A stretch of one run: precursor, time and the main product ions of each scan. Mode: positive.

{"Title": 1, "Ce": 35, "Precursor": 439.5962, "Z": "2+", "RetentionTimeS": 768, "ions": [[136.1649, 2], [306.0240, 23], [320.9246, 2], [348.2040, 6], [358.6052, 3], [420.0699, 2], [421.2256, 3], [430.6140, 12], [462.2840, 9], [572.9849, 77], [653.1620, 5], [725.1220, 3], [742.9454, 3], [748.9767, 31], [767.0359, 100]]}

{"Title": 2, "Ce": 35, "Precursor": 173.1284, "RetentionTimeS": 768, "ions": [[99.9757, 19], [101.1268, 37], [116.0758, 10], [126.1094, 7], [126.9571, 14], [130.9918, 9], [132.0228, 100], [145.1489, 67], [146.1396, 4], [150.1432, 31], [164.1409, 12]]}

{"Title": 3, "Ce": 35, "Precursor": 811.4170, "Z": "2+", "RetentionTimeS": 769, "ions": [[308.1954, 4], [666.0745, 24], [679.8315, 37], [680.4843, 41], [722.3069, 9], [723.0590, 15], [727.6635, 9], [736.5568, 100], [737.5474, 15], [788.1263, 18], [793.1384, 7], [994.4119, 5], [1065.3887, 10], [1066.4696, 7], [1164.4088, 19], [1165.4484, 16], [1221.4852, 11], [1222.4907, 9]]}

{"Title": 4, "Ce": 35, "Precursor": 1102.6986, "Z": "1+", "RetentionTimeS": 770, "ions": [[339.1070, 7], [485.3066, 11], [486.3826, 21], [504.4301, 8], [536.2271, 7], [607.2894, 10], [608.3419, 17], [647.2429, 25], [648.3293, 27], [665.2143, 76], [666.2513, 100], [746.2893, 7], [860.4363, 6], [892.3959, 15], [893.3556, 9], [971.5802, 5], [1044.3601, 30], [1084.5780, 48]]}

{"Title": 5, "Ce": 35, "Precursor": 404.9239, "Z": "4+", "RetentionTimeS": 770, "ions": [[132.1342, 5], [136.1404, 6], [229.0899, 22], [316.2547, 7], [325.6134, 7], [344.7224, 4], [365.4692, 7], [394.0987, 9], [409.4297, 6], [448.3693, 5], [454.3543, 72], [463.6650, 100], [493.8945, 4], [495.8962, 12], [502.0103, 5], [544.6838, 7], [604.5197, 4], [613.4267, 37]]}

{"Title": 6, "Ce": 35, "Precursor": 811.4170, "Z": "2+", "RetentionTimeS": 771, "ions": [[666.1237, 23], [666.8996, 4], [679.7407, 36], [680.4565, 47], [722.6282, 17], [727.6677, 5], [736.5741, 100], [737.3874, 16], [787.7994, 8], [788.5175, 12], [793.4293, 8], [994.3659, 5], [1065.3898, 10], [1066.4688, 8], [1164.4423, 19], [1165.4622, 15], [1221.5170, 12], [1222.5520, 8]]}

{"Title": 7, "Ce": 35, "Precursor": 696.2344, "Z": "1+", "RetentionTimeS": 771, "ions": [[229.2445, 9], [255.0042, 59], [268.9173, 17], [286.7390, 36], [300.0623, 10], [307.0594, 75], [364.1644, 33], [364.8007, 72], [433.4579, 13], [461.3828, 11], [534.1414, 10], [567.1125, 16], [580.5845, 11], [651.2331, 11], [659.4828, 11], [660.4510, 11], [678.1040, 100], [681.4025, 17]]}

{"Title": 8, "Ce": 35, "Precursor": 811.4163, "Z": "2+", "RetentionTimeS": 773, "ions": [[665.8298, 10], [666.6033, 21], [680.1238, 70], [680.9988, 15], [722.6941, 18], [723.4888, 5], [736.6247, 100], [737.4529, 18], [788.1617, 16], [788.9102, 6], [793.2422, 6], [1065.3147, 7], [1066.4021, 7], [1164.4253, 16], [1165.4448, 19], [1166.4570, 6], [1221.4753, 8], [1222.5393, 11]]}

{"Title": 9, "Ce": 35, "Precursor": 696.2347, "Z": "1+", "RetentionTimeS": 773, "ions": [[229.1260, 20], [254.9225, 64], [298.2860, 8], [306.8369, 39], [345.2510, 8], [364.8408, 100], [433.8067, 10], [470.1473, 8], [496.1490, 6], [520.0146, 6], [545.9905, 24], [563.6126, 10], [564.4995, 12], [567.3845, 11], [660.1019, 19], [667.4693, 7], [677.8212, 60], [678.4769, 6]]}

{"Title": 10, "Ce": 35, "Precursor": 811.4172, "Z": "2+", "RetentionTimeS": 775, "ions": [[666.0220, 22], [666.9046, 6], [679.7512, 32], [680.4309, 43], [722.3530, 9], [723.1058, 12], [727.6725, 8], [736.5637, 100], [737.4589, 16], [788.1038, 14], [793.3098, 8], [994.3692, 5], [1065.3636, 7], [1066.4768, 6], [1164.4165, 18], [1165.4844, 16], [1221.5496, 10], [1222.6056, 9]]}

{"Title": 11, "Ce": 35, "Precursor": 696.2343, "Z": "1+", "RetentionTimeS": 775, "ions": [[211.1095, 13], [255.2234, 62], [269.0628, 15], [287.1949, 8], [307.1511, 32], [364.2252, 11], [364.8317, 17], [497.5427, 25], [533.2869, 25], [534.1794, 8], [546.0530, 31], [567.1331, 17], [595.8427, 15], [613.9313, 14], [643.4388, 16], [659.9047, 18], [677.2011, 38], [678.0634, 100]]}

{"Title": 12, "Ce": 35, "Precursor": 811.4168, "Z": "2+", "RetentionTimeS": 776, "ions": [[666.0427, 22], [666.9733, 6], [680.0737, 67], [681.0002, 12], [722.3230, 9], [723.0361, 14], [736.5844, 100], [737.4393, 15], [788.0710, 21], [793.2369, 8], [994.3601, 6], [1065.4069, 6], [1066.4043, 5], [1164.4805, 20], [1165.5049, 13], [1166.4338, 6], [1221.5510, 8], [1222.4781, 8]]}

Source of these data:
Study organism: Spinacia oleracea
Acquired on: LTQ-FT (Thermo Fisher Scientific)
Run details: organism: Spinacia oleracea; treatment: no film; tissue: leaf
Repository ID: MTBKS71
